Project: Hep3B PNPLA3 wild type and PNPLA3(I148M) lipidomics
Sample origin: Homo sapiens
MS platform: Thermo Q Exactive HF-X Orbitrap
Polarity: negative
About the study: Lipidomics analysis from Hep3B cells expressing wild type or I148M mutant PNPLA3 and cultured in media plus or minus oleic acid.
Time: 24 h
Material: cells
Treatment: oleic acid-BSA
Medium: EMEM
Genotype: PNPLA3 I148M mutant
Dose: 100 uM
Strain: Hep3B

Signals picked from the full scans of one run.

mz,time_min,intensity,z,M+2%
201.1494,12.55,6.3e5,-,-
812.2809,12.55,5.7e5,-,-
798.9608,12.55,5.5e5,-,-
806.0054,12.55,5.4e5,-,-
805.1774,12.55,4.7e5,-,-
935.5373,12.55,4.1e5,-,-
201.3999,12.55,3.5e5,-,-
804.5763,12.57,3.6e8,1,14
1564.1520,12.57,1.3e7,1,50
872.5630,12.58,5.4e6,1,16
805.0215,12.58,6.2e5,-,-
1632.1396,12.58,6.2e5,-,-
1634.1439,12.58,3.8e5,-,-
1550.1156,12.60,1.3e6,1,78
746.5600,12.60,8.4e5,-,-
804.4622,12.60,7.8e5,-,-
790.5397,12.61,3.5e7,1,15
934.5356,12.61,7.0e5,-,-
797.9242,12.61,4.1e5,-,-
811.3103,12.61,3.7e5,-,-
1576.1303,12.62,8.3e5,1,63
1590.1674,12.65,7.8e6,1,50
690.5080,12.65,1.6e6,1,-
820.5668,12.67,5.8e5,-,-
1658.1549,12.67,3.7e5,-,-
837.6078,12.68,7.6e5,-,-
823.6636,12.68,7.5e5,-,-
838.6262,12.68,3.8e5,-,-
770.5700,12.70,5.2e6,1,15
830.1390,12.70,7.7e5,1,-
214.3987,12.70,6.9e5,-,-
830.7377,12.70,5.1e5,-,-
1616.1827,12.71,6.4e6,1,55
207.6474,12.71,5.1e5,-,-
831.1639,12.71,4.5e5,3,-
830.5920,12.73,2.8e8,1,15
898.5792,12.73,5.1e6,1,16
889.5816,12.73,2.1e6,1,19
581.5260,12.73,6.5e5,-,-
801.6132,12.73,6.1e5,-,-
1685.1724,12.73,5.8e5,1,-
832.0249,12.73,4.7e5,-,-
207.6534,12.73,4.3e5,-,-
1659.1591,12.73,3.5e5,-,-
1476.0984,12.74,9.2e5,1,64
838.5610,12.74,8.2e5,1,-
847.5825,12.74,3.7e5,-,-
960.5506,12.75,6.1e5,1,-
832.0436,12.75,3.7e5,-,-
716.5238,12.77,8.3e7,1,11
863.5657,12.77,4.3e6,1,18
1502.1153,12.77,3.4e6,1,45
818.5704,12.77,2.2e6,1,-
784.5118,12.77,1.1e6,1,-
584.5257,12.77,5.2e5,-,-
1434.0548,12.77,4.7e5,1,-
748.5283,12.78,3.6e5,-,-
754.5400,12.81,3.8e5,-,-
1460.0694,12.83,1.1e6,1,53
881.6117,12.83,9.3e5,1,-
214.3988,12.83,5.9e5,-,-
1528.1309,12.87,4.6e6,1,48
742.9137,12.87,1.2e6,-,-
742.1448,12.87,5.4e5,-,-
742.4152,12.87,4.5e5,-,-
762.5293,12.88,1.4e6,1,13
1007.8959,12.88,1.0e6,-,-
856.5277,12.88,5.3e5,-,-
742.5396,12.90,3.6e8,1,12
1486.0841,12.90,9.1e6,1,43
810.5270,12.90,5.8e6,1,15
736.6798,12.90,9.7e5,-,-
742.1831,12.90,9.7e5,2,-
1508.0678,12.90,6.1e5,1,-
742.1631,12.91,1.1e6,2,-
742.8969,12.91,1.1e6,1,-
748.4692,12.91,1.1e6,-,-
872.4979,12.91,9.7e5,1,-
737.6711,12.91,5.0e5,-,-
749.4859,12.91,4.8e5,-,-
854.5917,12.93,5.5e6,1,-
792.5542,12.96,1.5e7,1,15
1510.0839,12.96,2.7e6,1,44
1027.8657,12.97,4.3e6,1,27
814.5606,12.97,2.9e6,1,15
581.5260,12.98,7.6e5,-,-
1095.8526,12.98,6.9e5,1,-
214.4016,12.98,5.3e5,-,-
766.5394,13.00,2.2e8,1,13
1552.1313,13.00,1.5e6,1,56
1008.9020,13.00,8.6e5,1,-
1560.0987,13.00,4.3e5,1,64
880.5255,13.00,3.8e5,1,-
834.5269,13.01,4.7e6,1,14
1534.0843,13.01,4.2e6,1,51
1526.1150,13.01,7.8e5,1,-
766.1518,13.01,7.3e5,1,-
747.6170,13.01,3.7e5,-,-
1556.0785,13.03,9.0e5,1,51
896.4971,13.03,7.6e5,1,15
